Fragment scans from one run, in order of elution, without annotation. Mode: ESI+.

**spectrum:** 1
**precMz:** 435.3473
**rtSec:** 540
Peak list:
435.3443, 999
297.2789, 212
177.0882, 166
365.1346, 56
298.2726, 49
338.0001, 41
298.3001, 39
146.1264, 37
105.0320, 36
178.0966, 36
239.1476, 36
180.9865, 34
391.3380, 34
421.3403, 34
109.0618, 32
166.0163, 32
232.1941, 32
296.2602, 32
393.3371, 31

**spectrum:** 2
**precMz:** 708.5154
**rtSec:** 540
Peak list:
365.1354, 999
439.2008, 913
708.5080, 664
663.4520, 609
495.2660, 522
440.2084, 434
383.1425, 411
366.1400, 390
664.4623, 330
384.1430, 231
327.0780, 180
496.2707, 137
607.4015, 117
665.4573, 112
608.3793, 81
705.4829, 81
299.7270, 68
328.7244, 68
592.6134, 63
706.0536, 63
117.0739, 61
284.2724, 61

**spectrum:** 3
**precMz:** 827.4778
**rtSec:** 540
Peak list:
365.1370, 999
485.3232, 525
366.1385, 356
486.3269, 334
255.2311, 213
824.6816, 158
825.6830, 132
367.1364, 121
686.4296, 118
275.1667, 95
365.0535, 95
383.9299, 88
447.0182, 84
470.9011, 84
125.0984, 81
487.3806, 81
583.9133, 81
115.1242, 77
206.8736, 77
243.0935, 77
545.3173, 77
244.2171, 73

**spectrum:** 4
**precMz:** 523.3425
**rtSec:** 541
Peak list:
523.3400, 999
521.4492, 88
507.4196, 85
336.2952, 73
163.0807, 71
343.1965, 68
291.2303, 66
233.1922, 63
480.2939, 63
313.7397, 61
177.1113, 58
283.1793, 58
322.2888, 56
122.1032, 54
175.1414, 54
191.0360, 54
231.1622, 54
288.9545, 54
135.1240, 51
176.1349, 51
197.2278, 51
398.3184, 51

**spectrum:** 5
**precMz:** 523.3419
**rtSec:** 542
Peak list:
523.3389, 999
507.4229, 100
150.0708, 55
479.4001, 49
125.0986, 47
507.5352, 47
199.1258, 44
335.7815, 44
269.2717, 43
293.2155, 41
508.4303, 41
167.1355, 40
241.2064, 40
313.3209, 40
507.4994, 40
131.0889, 38
133.0816, 38
505.3158, 38
163.0744, 36
175.1284, 36
223.0718, 36
239.2340, 36

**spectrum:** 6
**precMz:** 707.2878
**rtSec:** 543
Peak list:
365.1351, 999
366.1408, 328
663.4536, 321
439.2030, 305
383.1410, 227
495.2652, 203
664.4594, 194
327.0793, 182
440.2086, 172
384.1408, 102
704.6392, 94
328.0813, 90
704.5945, 87
307.1005, 83
441.2138, 83
705.4658, 83
552.3239, 80
665.4937, 73
122.1054, 66
281.0528, 64
239.0894, 61
291.2237, 61

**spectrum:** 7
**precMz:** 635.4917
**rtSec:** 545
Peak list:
635.4859, 999
626.9716, 174
627.4789, 114
115.1135, 64
283.2682, 64
117.0920, 62
627.9617, 58
233.1790, 57
628.4782, 57
629.4425, 57
99.0844, 56
633.4812, 54
299.2364, 53
629.9617, 53
231.1909, 49
633.4702, 45
173.1517, 41
365.1356, 41
444.2856, 41
632.5176, 41
82.9275, 39
108.0859, 39

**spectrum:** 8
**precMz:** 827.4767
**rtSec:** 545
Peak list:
365.1352, 999
485.3226, 970
366.1400, 439
486.3272, 296
824.6803, 264
825.9648, 161
337.1020, 146
487.3364, 143
825.6924, 128
255.2323, 114
264.8975, 111
327.7769, 107
675.3695, 100
825.2927, 100
368.8740, 96
749.5278, 96
421.3473, 93
511.3990, 93
262.2181, 89
265.9016, 89
512.3401, 89
178.1143, 82

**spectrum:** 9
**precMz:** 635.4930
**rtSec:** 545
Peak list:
635.4867, 999
626.9734, 220
627.4706, 121
173.1536, 119
117.0924, 105
115.1123, 94
233.1739, 91
231.1947, 76
627.9812, 67
298.7420, 59
629.4527, 59
633.4512, 47
629.9568, 42
175.1303, 41
115.0773, 40
270.2191, 39
272.2004, 37
174.1594, 36
289.2390, 36
503.3464, 36
632.5530, 36
563.4778, 35

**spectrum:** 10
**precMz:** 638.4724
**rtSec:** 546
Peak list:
638.4677, 999
635.9905, 878
635.4895, 800
636.4938, 550
173.1530, 283
626.9751, 218
231.1935, 187
629.4554, 172
298.7330, 145
627.4742, 130
629.9555, 124
327.7591, 105
233.1757, 88
115.1111, 86
487.3178, 86
174.1556, 80
175.1335, 80
636.8073, 73
347.2733, 71
406.3228, 71
485.3414, 71
634.9632, 67

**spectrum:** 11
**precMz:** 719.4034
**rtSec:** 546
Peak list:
719.3973, 999
599.4447, 277
600.4537, 97
325.2082, 94
320.2323, 89
639.4252, 78
717.5416, 78
107.0054, 75
241.2053, 73
216.1413, 70
279.2321, 70
301.9033, 67
107.0898, 65
173.1504, 65
375.2886, 65
126.0678, 62
295.2721, 62
556.4319, 62
228.1248, 59
239.0898, 59
225.1114, 57
231.2015, 57

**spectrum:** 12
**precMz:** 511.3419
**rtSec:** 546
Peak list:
511.3380, 999
508.5460, 110
509.5479, 108
263.2054, 49
256.2582, 47
508.3863, 42
105.0359, 40
135.0916, 38
175.1467, 38
233.1952, 38
302.2834, 38
305.9799, 38
327.2085, 38
124.0864, 37
206.0280, 37
242.2356, 37
311.2758, 37
123.1204, 35
197.2250, 35
269.2095, 35
257.2634, 33
277.2123, 33

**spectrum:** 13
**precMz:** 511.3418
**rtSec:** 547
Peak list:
511.3380, 999
508.5450, 200
509.5517, 124
204.1770, 59
209.1174, 55
497.4749, 55
173.1263, 53
211.1310, 53
91.0539, 51
377.7990, 51
381.3165, 48
477.3917, 48
311.2972, 46
191.0800, 44
203.1838, 44
311.2719, 44
441.2524, 44
491.4748, 44
119.0899, 42
125.0674, 42
137.0888, 42
193.1221, 42

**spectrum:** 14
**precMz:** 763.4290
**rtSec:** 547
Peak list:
763.4247, 999
365.1357, 418
643.4758, 320
423.3406, 281
644.4794, 81
283.2644, 75
663.4897, 75
424.3412, 62
170.0606, 57
307.7356, 57
365.2323, 55
659.4677, 51
761.5348, 51
174.1639, 49
280.0968, 49
489.5415, 49
642.9248, 49
293.2283, 47
731.6107, 47
205.1442, 45
263.2206, 45
291.2745, 45

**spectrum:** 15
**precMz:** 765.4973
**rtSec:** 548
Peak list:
365.1342, 999
423.3436, 654
366.1384, 377
763.4239, 318
643.4755, 244
424.3477, 232
660.4721, 81
511.3495, 79
367.1425, 74
309.1370, 63
269.2373, 59
283.1119, 59
715.9791, 59
207.1225, 56
321.2863, 56
337.1081, 56
116.0777, 54
195.0945, 54
295.2617, 54
306.2512, 54
485.3400, 54
497.0046, 54

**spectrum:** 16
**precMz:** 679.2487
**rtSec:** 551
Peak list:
365.1346, 999
337.1055, 491
366.1393, 265
439.2006, 209
663.4548, 191
283.2618, 114
383.1428, 114
677.5057, 112
338.1082, 85
141.1139, 73
173.1562, 73
495.2642, 70
105.0716, 68
356.7996, 66
169.1283, 62
664.4539, 62
284.2148, 56
323.2317, 56
327.0847, 56
336.9335, 56
543.3922, 56
608.3859, 56

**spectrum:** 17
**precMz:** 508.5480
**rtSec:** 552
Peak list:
508.5432, 999
163.0745, 225
309.2787, 197
256.2565, 146
310.2788, 106
469.3238, 97
164.0783, 87
365.1333, 83
105.0348, 73
285.3062, 49
284.2901, 47
340.9016, 47
382.0971, 47
147.1184, 45
293.0587, 45
450.3541, 45
239.2399, 43
257.2635, 43
212.2215, 41
226.2187, 41
492.4801, 41
505.3198, 41

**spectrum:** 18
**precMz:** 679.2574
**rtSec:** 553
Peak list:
365.1357, 999
337.1035, 555
366.1408, 278
383.1420, 258
338.1104, 254
283.2615, 179
439.2035, 144
664.4514, 127
676.6078, 116
367.1457, 114
663.4541, 109
677.6218, 96
327.0826, 92
677.4950, 90
368.1411, 81
114.0302, 66
594.3719, 61
302.7295, 59
241.2230, 57
243.1742, 57
269.2555, 55
227.1498, 50

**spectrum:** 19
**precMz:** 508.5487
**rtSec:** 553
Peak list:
508.5435, 999
284.2922, 161
309.2791, 130
310.2813, 125
163.0722, 110
256.2578, 99
323.3033, 79
334.7435, 76
102.0897, 74
221.1136, 74
264.2715, 71
337.1075, 68
506.4021, 68
284.1780, 65
311.3142, 65
342.3754, 65
111.0455, 62
172.1752, 62
439.0913, 62
444.0510, 62
116.1034, 59
164.0801, 59

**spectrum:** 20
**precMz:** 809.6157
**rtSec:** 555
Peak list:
809.6099, 999
499.3406, 659
283.2653, 372
173.1514, 224
365.1403, 213
337.1059, 187
366.1354, 167
231.1958, 139
115.1122, 122
174.1559, 111
371.2401, 111
500.3427, 111
117.0879, 102
175.1413, 102
108.0880, 91
806.5485, 91
281.2469, 82
372.2385, 82
291.2132, 79
387.2645, 79
807.5326, 79
806.6703, 77

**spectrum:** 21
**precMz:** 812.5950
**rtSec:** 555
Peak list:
499.3398, 999
810.1144, 599
812.5896, 593
809.6144, 555
365.1351, 489
810.6280, 482
337.1053, 417
117.0923, 303
500.3439, 286
173.1530, 262
233.1751, 117
366.1422, 114
809.0759, 107
808.7027, 103
501.3342, 93
175.1319, 90
284.8152, 90
107.9658, 86
253.1471, 86
515.3185, 83
115.1135, 79
153.9563, 76

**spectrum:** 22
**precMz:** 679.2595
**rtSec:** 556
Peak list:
365.1342, 999
337.1019, 660
366.1382, 205
663.4504, 177
383.1370, 125
283.2635, 97
676.6035, 93
356.7846, 89
338.1106, 85
664.4586, 81
607.4004, 79
439.1999, 64
367.1415, 58
231.1936, 56
315.1323, 54
631.4406, 54
361.2491, 50
483.8386, 50
676.5048, 50
677.5047, 50
105.0358, 48
141.1129, 48

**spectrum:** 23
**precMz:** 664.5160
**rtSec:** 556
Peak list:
664.5094, 999
269.2438, 207
656.4938, 207
655.9802, 200
115.1088, 165
117.0887, 161
271.2556, 150
173.1537, 146
661.5117, 142
662.5813, 142
225.1702, 111
439.2037, 111
635.8702, 111
648.2141, 108
93.0705, 104
607.3882, 104
495.2682, 96
231.1954, 92
405.2052, 92
467.6749, 92
645.9581, 92
211.0933, 88

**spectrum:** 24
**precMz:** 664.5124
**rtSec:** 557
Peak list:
664.5095, 999
656.4989, 254
269.2470, 182
365.1312, 115
551.3285, 105
655.9994, 103
658.9810, 91
657.9758, 89
291.2169, 77
173.1521, 75
661.4702, 75
387.2632, 65
185.1403, 61
357.2731, 61
656.1553, 61
661.5051, 61
662.5823, 61
200.8606, 59
272.2072, 54
298.7386, 52
495.2599, 52
658.4757, 50

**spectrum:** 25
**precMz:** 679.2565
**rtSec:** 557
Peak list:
365.1339, 999
337.1051, 638
366.1368, 323
338.1078, 318
663.4537, 155
495.2702, 139
283.2646, 137
327.0881, 98
664.4599, 93
673.4849, 93
677.4519, 88
243.1804, 75
297.2982, 70
298.7365, 70
437.3098, 70
155.1330, 65
676.5984, 65
157.8342, 62
379.2444, 62
599.4536, 62
105.0297, 59
185.1133, 59

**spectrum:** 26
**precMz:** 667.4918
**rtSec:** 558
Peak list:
664.5099, 999
667.4896, 693
665.0093, 592
665.5154, 315
655.9919, 269
173.1544, 168
115.1117, 131
657.0175, 131
231.1944, 112
117.0920, 83
212.1723, 66
659.4729, 65
255.1615, 62
328.2652, 59
499.3533, 56
665.1359, 56
174.1566, 54
658.9670, 54
473.2862, 50
656.5007, 48
269.7193, 45
665.4272, 45

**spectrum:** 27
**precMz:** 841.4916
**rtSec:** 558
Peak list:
499.3340, 999
365.1340, 976
366.1393, 145
367.1418, 145
269.2434, 130
500.3411, 130
325.6817, 122
164.0801, 114
501.3941, 103
229.2013, 99
311.2862, 95
589.4836, 92
199.1369, 88
405.3175, 88
182.1037, 84
272.3080, 84
108.9476, 80
225.1315, 80
244.1085, 80
504.1049, 80
715.5113, 80
834.6188, 80

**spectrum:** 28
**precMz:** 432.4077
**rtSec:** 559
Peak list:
297.2781, 999
298.2817, 187
415.3748, 130
416.3707, 76
145.1244, 48
365.1317, 44
285.2451, 32
251.2400, 31

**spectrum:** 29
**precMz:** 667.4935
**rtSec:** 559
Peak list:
664.5086, 999
665.0107, 974
665.5120, 646
667.4860, 543
173.1532, 213
656.4969, 202
117.0907, 121
115.1120, 108
656.0024, 98
231.1984, 77
298.7400, 66
657.0008, 64
499.3429, 59
269.7107, 53
233.1725, 49
561.4138, 48
269.2595, 46
665.6755, 45
487.3253, 44
175.1306, 43
656.3824, 42
657.5029, 41

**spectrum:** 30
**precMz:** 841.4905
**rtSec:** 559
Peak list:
365.1345, 999
499.3396, 773
500.3401, 313
366.1408, 234
367.1406, 67
501.3526, 52
409.3265, 37
708.8889, 37
498.5531, 35
525.3591, 35
319.2475, 34
838.1497, 34
173.9462, 32
368.1664, 32
585.3367, 32
226.0992, 31
243.1805, 31

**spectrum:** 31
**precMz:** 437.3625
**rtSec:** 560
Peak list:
437.3578, 999
195.1195, 134
223.1162, 118
435.3452, 103
149.0299, 82
142.1091, 73
177.0862, 73
435.2705, 73
341.1734, 70
143.1064, 67
239.1610, 64
435.3739, 64
312.3065, 61
327.1545, 61
365.1410, 61
391.3330, 61
433.2816, 61
434.3625, 61
227.0659, 58
257.8128, 58
282.9525, 58
372.2002, 58

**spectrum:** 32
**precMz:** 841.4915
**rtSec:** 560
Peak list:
365.1348, 999
499.3392, 624
366.1424, 264
500.3479, 192
525.3596, 113
838.1093, 84
839.6959, 81
291.1963, 78
526.3520, 78
818.5491, 78
839.6495, 78
157.1256, 67
354.2353, 64
367.1347, 64
429.2884, 61
839.7344, 61
142.0830, 55
269.2421, 55
338.1099, 55
395.8419, 55
501.3491, 55
337.1031, 46

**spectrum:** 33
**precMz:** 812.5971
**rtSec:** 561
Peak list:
810.1163, 999
809.6144, 911
812.5917, 795
810.6162, 523
173.1523, 260
499.3347, 233
115.1107, 190
500.3443, 123
233.1773, 98
337.1042, 88
175.1326, 83
174.1560, 51
117.0926, 47
231.1943, 46
809.7513, 45
338.1056, 43
501.3404, 43
803.5889, 43
801.5991, 41
427.3033, 40
356.7735, 37
619.4348, 36

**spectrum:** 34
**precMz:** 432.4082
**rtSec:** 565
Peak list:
297.2780, 999
298.2804, 338
415.3816, 136
365.1348, 101
359.3130, 82
107.0671, 76
207.1054, 71
133.9868, 65
129.0727, 63
134.0904, 57
139.0748, 57
282.9425, 57
396.2851, 57
154.0205, 52
311.1493, 52
377.2657, 52
395.3910, 52
416.3793, 35

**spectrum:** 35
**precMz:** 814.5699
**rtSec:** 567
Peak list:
812.0898, 999
812.5936, 915
814.5696, 438
810.6180, 190
811.1100, 187
811.6216, 113
810.1176, 80
173.1547, 77
115.1108, 68
115.0730, 54
231.1956, 48
174.1577, 47
233.1782, 47
803.5654, 43
371.2376, 40
337.1099, 36
299.7375, 35
214.1522, 34
609.4802, 32
429.2637, 31
737.4791, 31
116.1142, 30

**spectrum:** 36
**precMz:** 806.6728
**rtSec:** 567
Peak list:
173.1530, 999
269.7197, 607
283.2609, 397
801.0899, 350
281.2459, 327
115.1124, 318
806.6607, 318
298.7385, 308
231.1974, 294
327.7586, 280
117.0913, 261
270.2194, 261
801.6128, 243
214.1524, 219
159.1355, 201
289.2350, 187
543.3779, 187
233.1758, 182
241.1978, 159
107.0845, 145
348.1985, 140
356.7920, 140

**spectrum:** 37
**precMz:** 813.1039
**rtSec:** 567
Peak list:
810.1153, 999
810.6171, 892
809.6140, 783
811.1153, 272
115.1114, 238
173.1517, 201
233.1746, 104
801.6118, 92
117.0880, 86
269.7168, 82
231.1934, 80
802.1074, 75
801.0872, 74
118.0972, 69
810.0287, 62
810.9606, 60
232.1995, 59
429.2803, 59
809.8280, 55
802.8271, 54
487.3125, 52
218.1983, 47

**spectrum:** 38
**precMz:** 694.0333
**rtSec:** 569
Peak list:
694.0312, 999
255.2308, 835
173.1518, 358
283.2599, 251
115.1096, 193
685.5203, 152
298.7331, 140
256.2374, 136
685.0570, 136
233.1741, 127
145.1258, 107
269.7186, 103
587.7155, 103
686.0222, 103
133.0838, 99
101.0956, 95
107.0836, 95
221.1454, 95
227.1798, 95
382.0972, 95
656.7981, 95
327.7554, 90

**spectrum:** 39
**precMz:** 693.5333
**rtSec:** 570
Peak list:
693.5288, 999
255.2333, 227
685.0171, 215
685.5052, 135
173.1518, 124
691.5441, 121
365.1297, 115
117.0922, 110
691.5038, 87
686.0141, 78
309.2787, 74
256.2297, 72
231.1921, 70
429.2834, 69
115.1105, 65
679.4509, 65
690.5685, 65
691.0188, 65
690.0599, 60
690.6157, 60
691.6127, 60
115.0774, 54

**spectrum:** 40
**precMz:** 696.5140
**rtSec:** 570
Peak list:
694.0297, 999
693.5320, 934
696.5106, 743
694.5263, 414
255.2323, 132
117.0903, 130
173.1529, 118
283.2610, 116
309.2787, 100
692.5955, 100
214.1505, 91
687.9957, 79
694.4042, 79
175.1342, 77
679.4728, 71
429.2783, 69
685.5139, 69
115.1102, 65
685.0073, 65
256.2365, 63
144.0738, 59
356.0715, 59

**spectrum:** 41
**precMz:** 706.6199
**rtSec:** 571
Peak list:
365.1358, 999
366.1378, 383
283.2612, 246
706.6142, 185
367.1425, 98
703.5256, 91
281.2450, 73
105.0318, 64
177.1021, 62
214.1470, 62
702.4922, 62
224.0677, 59
270.2284, 59
339.7133, 59
377.7951, 59
434.2300, 57
620.5408, 57
267.2231, 52
289.2351, 52
489.3656, 52
704.6051, 52
367.9353, 50

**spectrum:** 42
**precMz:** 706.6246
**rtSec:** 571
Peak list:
365.1358, 999
366.1374, 255
706.6156, 160
283.2649, 143
704.5988, 115
367.1375, 79
281.2502, 78
255.2347, 66
97.1033, 46
365.3007, 46
519.4119, 45
163.0705, 43
227.1991, 40
247.2064, 37
590.9208, 37
132.0559, 36
267.2439, 36
231.1411, 34
141.1130, 33
257.2672, 33
261.1215, 33
515.3775, 33

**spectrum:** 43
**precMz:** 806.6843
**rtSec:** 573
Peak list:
327.7632, 999
173.1515, 984
233.1710, 926
281.2509, 926
231.1932, 823
291.2167, 720
269.7148, 676
801.6058, 646
298.7448, 632
283.2625, 602
803.5833, 573
226.9551, 514
674.5018, 514
136.1196, 500
232.1942, 485
347.2810, 470
698.9706, 441
801.1059, 441
336.7693, 411
173.1194, 397
264.1828, 397
728.5265, 397

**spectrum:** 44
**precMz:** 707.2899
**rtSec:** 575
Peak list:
365.1358, 999
366.1374, 234
281.2480, 103
705.5020, 103
367.1448, 90
705.4927, 80
704.5992, 67
273.2013, 64
119.0855, 62
328.0688, 62
703.9792, 62
704.4877, 59
283.2615, 57
290.2370, 57
297.1644, 57
461.4352, 57
224.0588, 54
237.7691, 54
307.2440, 54
373.2676, 54
608.7394, 54
629.9479, 54

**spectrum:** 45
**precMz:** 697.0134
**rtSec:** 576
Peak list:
694.0335, 999
693.5276, 631
694.5350, 591
697.0104, 476
695.0328, 342
173.1541, 153
117.0912, 88
115.1114, 76
686.0181, 70
685.0178, 60
693.6102, 57
693.3462, 52
231.1934, 50
269.7198, 48
289.2442, 44
687.5005, 43
281.2411, 41
301.2136, 40
97.1100, 39
685.5196, 39
233.1764, 37
256.2350, 37

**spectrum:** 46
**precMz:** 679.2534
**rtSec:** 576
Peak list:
365.1346, 999
337.1029, 847
366.1394, 255
338.1094, 235
663.4409, 132
309.2789, 118
677.4747, 78
283.2551, 76
677.5240, 72
367.1405, 69
530.3221, 63
330.2442, 60
342.2468, 60
383.1409, 58
677.4023, 58
117.0890, 56
321.2580, 56
445.3175, 56
159.1310, 54
358.3188, 54
676.9465, 54
173.1510, 51

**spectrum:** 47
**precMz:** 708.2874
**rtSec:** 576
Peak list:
365.1363, 999
366.1402, 296
705.6100, 69
704.6000, 60
367.1448, 56
282.2555, 54
281.2494, 49
309.2847, 39
706.5276, 38
706.1652, 32
283.2628, 31

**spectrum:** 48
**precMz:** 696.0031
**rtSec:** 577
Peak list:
696.0090, 999
693.5277, 869
694.0299, 693
255.2298, 226
692.5954, 127
685.0164, 98
687.4914, 96
173.1534, 95
231.1957, 90
117.0898, 77
269.7159, 73
256.2348, 69
298.7437, 60
115.1118, 59
685.5153, 58
283.2572, 54
233.1746, 51
269.2488, 47
175.1329, 45
686.0220, 42
347.2741, 38
349.2512, 38

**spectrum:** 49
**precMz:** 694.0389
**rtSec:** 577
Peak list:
694.0297, 999
255.2307, 229
117.0901, 115
685.0187, 94
685.5231, 94
173.1542, 91
256.2295, 74
231.1976, 68
269.7156, 61
309.2848, 53
310.2838, 50
381.1165, 47
463.3680, 47
689.6243, 47
255.1667, 45
675.4220, 44
686.0150, 44
692.4802, 44
99.0825, 42
298.7375, 42
246.2352, 41
472.8627, 41

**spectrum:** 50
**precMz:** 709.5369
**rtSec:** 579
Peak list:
365.1355, 999
366.1390, 221
709.5349, 178
309.2781, 145
310.2819, 61
367.1412, 60
706.6105, 39
707.5643, 36
233.1741, 33
708.0126, 33

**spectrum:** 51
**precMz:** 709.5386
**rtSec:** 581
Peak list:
365.1357, 999
366.1398, 240
309.2774, 238
709.5330, 194
310.2780, 82
707.5142, 47
367.1422, 40
707.5884, 36
281.2520, 35
706.3663, 35
707.3110, 35
639.3735, 31

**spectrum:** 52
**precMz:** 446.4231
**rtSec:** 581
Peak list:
311.2923, 999
312.2963, 370
107.9675, 111
104.0661, 77
149.0251, 77
145.1235, 74
363.3499, 68
340.2119, 65
399.0688, 65
444.2355, 65
229.0900, 60
297.2743, 60
311.6792, 57
175.9502, 54
323.8721, 54
365.1403, 51
163.1335, 48
429.3894, 43

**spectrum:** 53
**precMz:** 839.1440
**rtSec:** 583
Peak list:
839.1373, 999
269.2471, 423
173.1523, 373
115.1117, 189
174.1572, 126
836.0042, 126
233.1788, 121
835.6993, 117
175.1335, 112
423.3479, 112
451.3550, 112
240.0927, 108
303.2350, 108
387.2686, 103
728.0009, 103
832.6096, 103
101.0956, 99
116.1161, 99
231.1987, 99
305.2153, 99
319.9656, 99
419.2317, 99

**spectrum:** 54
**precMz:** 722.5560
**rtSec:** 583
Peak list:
722.5495, 999
719.6196, 197
283.2657, 167
720.6339, 140
281.2508, 126
173.1523, 112
715.0513, 100
115.1105, 88
117.0897, 77
720.2774, 71
282.2451, 65
309.2235, 65
365.1337, 65
718.6209, 65
330.2407, 61
720.0026, 61
175.1328, 59
269.7287, 59
369.2640, 59
381.1101, 59
715.8489, 55
236.1989, 53

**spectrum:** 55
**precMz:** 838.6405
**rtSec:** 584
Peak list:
838.6371, 999
269.2418, 232
117.0885, 223
233.1752, 165
115.1119, 141
231.1975, 141
365.1337, 134
175.1315, 131
173.1531, 113
831.1534, 113
369.2629, 110
270.2469, 107
309.2801, 101
835.5342, 95
366.1527, 92
834.7228, 89
157.1307, 86
836.6934, 82
835.2432, 79
159.1385, 76
174.1378, 76
419.2423, 76

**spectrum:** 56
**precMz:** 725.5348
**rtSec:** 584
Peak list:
722.5518, 999
725.5319, 916
723.0529, 757
723.5555, 547
714.0347, 192
173.1548, 151
175.1314, 127
721.8766, 127
115.1092, 124
117.0899, 124
685.4294, 115
281.2415, 112
429.2723, 112
365.1513, 106
714.5447, 103
231.1954, 100
717.5258, 100
723.6509, 92
710.7647, 89
716.8049, 89
191.1488, 80
231.1503, 80

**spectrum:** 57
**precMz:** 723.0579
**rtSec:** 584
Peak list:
723.0519, 999
720.6414, 133
719.6168, 131
714.5388, 98
283.2639, 87
231.1923, 78
115.1124, 77
720.5436, 75
173.1528, 69
281.2444, 59
267.2395, 57
561.3960, 54
714.0396, 50
719.5172, 48
337.0993, 47
715.0563, 47
719.8685, 47
720.2175, 43
371.2440, 42
721.3213, 42
249.2114, 41
284.2709, 41

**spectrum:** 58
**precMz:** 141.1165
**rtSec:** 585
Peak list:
141.1146, 999
112.0861, 553
98.0698, 159
116.9696, 91
99.0825, 79
139.0820, 79
99.9732, 76
113.0871, 49

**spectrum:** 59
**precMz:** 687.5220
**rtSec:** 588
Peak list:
309.2763, 999
687.5156, 958
283.2617, 347
310.2823, 292
685.1771, 136
133.0839, 119
284.2666, 112
295.2629, 112
227.2039, 102
685.4681, 92
311.2841, 88
361.2494, 88
527.3500, 88
344.2288, 85
109.1034, 82
255.0936, 82
309.2218, 82
222.1372, 78
247.1658, 78
255.2220, 78
95.0879, 75
177.1135, 75

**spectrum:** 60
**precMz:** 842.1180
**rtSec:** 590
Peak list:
839.1422, 999
173.1504, 479
838.6331, 439
839.6287, 390
842.1145, 380
840.1383, 232
233.1711, 187
115.1115, 150
269.2427, 136
117.0893, 106
175.1300, 106
429.2825, 104
840.5909, 96
283.2612, 84
840.2789, 79
338.1036, 67
752.2938, 67
243.9294, 64
284.2851, 64
271.1572, 62
587.4981, 62
838.9838, 62

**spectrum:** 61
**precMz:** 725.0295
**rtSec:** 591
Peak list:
722.5503, 999
723.0515, 834
725.0288, 722
117.0917, 133
173.1554, 115
716.5110, 103
715.0329, 90
381.1106, 75
115.1103, 74
269.7251, 52
714.5391, 52
283.2603, 51
233.1784, 43
714.0385, 42
289.2462, 41
721.6247, 38
495.8615, 34
722.2017, 34
723.1621, 34
226.9521, 32
443.8498, 32
670.5002, 32

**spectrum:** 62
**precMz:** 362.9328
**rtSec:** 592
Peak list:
164.0778, 999
163.0753, 953
105.0341, 509
158.9647, 218
361.2076, 159
106.0349, 146
303.0098, 146
79.8903, 139
344.1510, 139
216.8727, 126
165.0793, 106
226.9486, 106
243.0958, 93

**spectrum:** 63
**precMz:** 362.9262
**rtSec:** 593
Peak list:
163.0756, 999
105.0329, 494
164.0808, 294
296.8598, 147
226.9393, 123
243.1068, 123
98.9539, 112
158.9617, 82

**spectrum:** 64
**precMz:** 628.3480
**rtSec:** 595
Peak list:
136.9210, 999
523.2742, 887
582.3086, 760
583.3166, 488
177.9471, 406
195.9589, 406
154.9297, 377
541.2856, 358
546.2973, 302
172.9424, 272
584.3043, 242
600.3262, 242
605.3218, 227
505.2621, 212
213.9648, 201
524.2786, 183
542.2849, 179
564.2985, 175
236.9868, 160
138.9182, 138
551.7908, 130
606.3276, 130

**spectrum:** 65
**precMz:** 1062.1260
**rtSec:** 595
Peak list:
141.1140, 999
142.1167, 141
112.0869, 136
98.0716, 81
362.8837, 72
534.8740, 69
278.8600, 65
984.1527, 62
629.0944, 60
113.0915, 55
300.9193, 55
123.9358, 53
839.1744, 53
141.0255, 51
614.0046, 51
692.6711, 51
220.8764, 48
549.0431, 48
390.2323, 46
238.0021, 44
369.3362, 44
722.1163, 44

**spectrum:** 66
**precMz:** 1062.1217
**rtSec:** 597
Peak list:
141.1135, 999
113.0894, 199
142.1195, 192
590.0605, 94
286.0280, 90
494.8393, 86
816.9114, 86
894.6986, 86
959.5009, 86
112.0854, 83
371.3567, 79
369.3554, 75
375.2099, 75
692.6816, 75
366.1333, 71
692.7601, 71
765.5889, 71
912.3062, 71
1041.9736, 71
1021.9301, 53

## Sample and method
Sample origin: Homo sapiens
Mass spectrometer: maXis
This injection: material: skin swab
Data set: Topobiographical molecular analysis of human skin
